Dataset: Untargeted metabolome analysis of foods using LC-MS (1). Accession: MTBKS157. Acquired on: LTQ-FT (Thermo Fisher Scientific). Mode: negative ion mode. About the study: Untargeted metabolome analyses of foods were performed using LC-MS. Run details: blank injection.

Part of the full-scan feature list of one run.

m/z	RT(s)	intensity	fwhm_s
552.373	2531	7.7e2	16
424.907	2531	7.2e2	18
920.642	2541	6.5e2	48
613.786	2544	1.3e3	19
552.394	2546	9.8e2	43
1104.766	2546	6.1e2	35
394.571	2549	7.7e2	27
249.117	2549	5.4e2	30
552.386	2552	1.0e3	15
613.770	2558	1.5e3	56
394.567	2558	8.1e2	14
1380.935	2558	8.0e2	43
424.917	2558	7.9e2	19
502.174	2558	5.7e2	38
460.327	2558	5.7e2	30
450.507	2558	5.3e2	1233
690.489	2560	1.6e3	60
789.126	2560	1.1e3	45
690.522	2563	1.3e3	19
613.798	2563	1.3e3	22
789.162	2563	9.7e2	8
424.928	2565	8.9e2	39
517.969	2568	5.4e2	456
613.779	2571	1.5e3	53
1265.985	2576	2.0e3	1012
690.467	2576	8.7e2	21
789.098	2576	6.7e2	26
789.155	2581	1.0e3	16
424.923	2584	8.7e2	26
1380.961	2584	7.9e2	26
690.500	2586	1.5e3	31
789.139	2586	1.1e3	28
552.402	2586	1.0e3	34
394.576	2586	9.8e2	48
920.658	2586	6.1e2	56
502.183	2586	5.9e2	31
502.204	2591	5.2e2	23
424.936	2594	7.7e2	59
502.197	2594	5.6e2	34
394.591	2594	5.4e2	45
690.510	2596	1.4e3	23
394.585	2596	7.1e2	16
920.684	2596	5.5e2	21
613.788	2602	1.6e3	31
789.148	2602	9.4e2	16
394.579	2605	8.0e2	18
1348.939	2605	5.7e2	56
690.541	2608	1.3e3	19
789.186	2608	1.0e3	18
552.435	2608	7.4e2	27
424.952	2608	6.8e2	29
460.346	2610	6.1e2	27
690.516	2612	1.5e3	24
789.160	2612	1.1e3	29
613.794	2615	1.3e3	24
552.417	2615	9.5e2	48
424.939	2615	6.9e2	16
1104.813	2615	6.0e2	37
613.805	2617	1.2e3	13
690.498	2625	1.2e3	23
225.008	2625	7.5e2	25
613.775	2628	1.2e3	20
552.399	2628	7.1e2	30
1104.791	2628	5.8e2	30
1380.953	2632	7.4e2	20
424.926	2632	5.8e2	20
394.592	2640	5.8e2	58
1380.978	2643	7.6e2	25
690.505	2645	1.6e3	34
789.148	2645	1.1e3	22
552.407	2645	9.6e2	34
502.189	2645	5.8e2	72
613.784	2648	1.4e3	28
424.930	2648	8.4e2	37
394.579	2648	8.0e2	59
460.340	2648	5.5e2	53
613.768	2650	1.4e3	18
394.570	2650	7.0e2	12
424.922	2650	6.8e2	50
460.330	2650	6.1e2	28
502.180	2650	5.4e2	61
789.133	2652	1.0e3	23
205.090	2652	9.5e2	40
552.431	2655	5.7e2	20
613.794	2665	1.4e3	23
789.156	2665	1.1e3	16
552.416	2665	9.7e2	14
424.937	2665	8.2e2	16
690.493	2668	9.2e2	16
424.914	2671	5.2e2	11
690.481	2673	1.2e3	22
613.759	2673	1.1e3	13
789.120	2673	9.2e2	22
1380.922	2673	7.5e2	16
552.387	2673	7.5e2	33
225.062	2673	5.5e2	71
394.557	2676	5.9e2	21
552.395	2676	5.7e2	30
613.747	2679	9.9e2	17
424.904	2679	5.7e2	19
394.577	2693	6.0e2	24
613.806	2698	1.5e3	34
394.594	2698	8.8e2	24
460.359	2698	6.6e2	21
690.523	2706	1.4e3	15
613.798	2706	1.4e3	20
424.947	2706	8.0e2	25
424.941	2706	6.9e2	17
1104.811	2706	6.4e2	26
225.062	2706	6.1e2	62
920.693	2706	5.6e2	32
552.424	2708	1.0e3	26
613.822	2708	8.2e2	10
690.549	2708	7.7e2	20
406.902	2708	6.0e2	42
502.205	2708	5.8e2	26
424.956	2708	5.8e2	15
424.928	2715	7.1e2	83
502.189	2715	5.1e2	30
552.404	2718	9.4e2	23
1380.976	2718	8.1e2	20
460.341	2718	5.8e2	28
690.490	2721	1.5e3	15
613.771	2721	1.4e3	15
789.130	2721	1.2e3	13
424.922	2721	8.1e2	13
690.507	2723	1.6e3	35
920.667	2723	5.9e2	23
1104.792	2723	5.8e2	20
789.147	2726	1.1e3	25
613.809	2728	1.4e3	18
690.521	2736	1.4e3	26
613.774	2738	1.5e3	10
690.494	2738	1.5e3	13
789.132	2738	1.1e3	15
502.183	2738	6.0e2	18
552.408	2749	8.6e2	16
483.724	2749	6.3e2	394
690.512	2754	1.4e3	26
789.154	2754	1.1e3	24
424.934	2754	8.8e2	44
514.325	2754	5.4e2	21
502.194	2754	5.2e2	34
613.827	2756	1.0e3	16
613.814	2756	8.1e2	16
1381.061	2756	6.8e2	21
1104.804	2760	5.6e2	16
613.792	2762	1.4e3	32
552.415	2762	8.4e2	34
1380.990	2762	7.9e2	32
424.940	2762	7.2e2	34
394.585	2762	6.7e2	19
460.348	2762	5.4e2	72
789.143	2765	9.6e2	24
690.528	2770	1.2e3	14
613.804	2770	1.2e3	11
920.697	2770	5.3e2	16
552.425	2772	9.1e2	14
394.592	2772	6.0e2	19
424.944	2772	5.2e2	40
613.784	2775	1.5e3	24
394.580	2775	7.5e2	38
690.505	2778	1.6e3	24
479.853	2778	5.8e2	352
460.341	2778	5.7e2	21
613.752	2781	9.3e2	35
789.109	2781	6.3e2	16
552.396	2783	9.2e2	11
552.391	2791	1.1e3	56
394.565	2791	8.2e2	22
424.916	2791	7.5e2	38
502.173	2791	5.8e2	22
613.768	2794	1.8e3	41
690.489	2794	1.6e3	21
406.902	2797	5.7e2	61
613.793	2807	1.5e3	20
789.159	2807	1.1e3	16
552.417	2807	9.4e2	23
424.937	2807	8.7e2	28
502.196	2807	5.5e2	28
394.568	2811	9.1e2	18
1380.936	2811	8.9e2	48
263.132	2811	8.7e2	29
516.235	2811	5.3e2	383
424.922	2817	8.4e2	58
261.116	2817	6.9e2	30
219.106	2817	5.5e2	32
690.504	2822	1.6e3	10
789.147	2822	1.0e3	21
502.186	2822	5.5e2	21
613.781	2825	1.6e3	18
516.976	2825	1.1e3	256
394.576	2825	8.4e2	24
424.928	2825	8.2e2	18
690.482	2827	1.4e3	17
394.572	2829	6.4e2	17
613.771	2832	1.5e3	14
690.489	2832	1.5e3	12
789.123	2832	1.1e3	37
552.395	2832	9.5e2	17
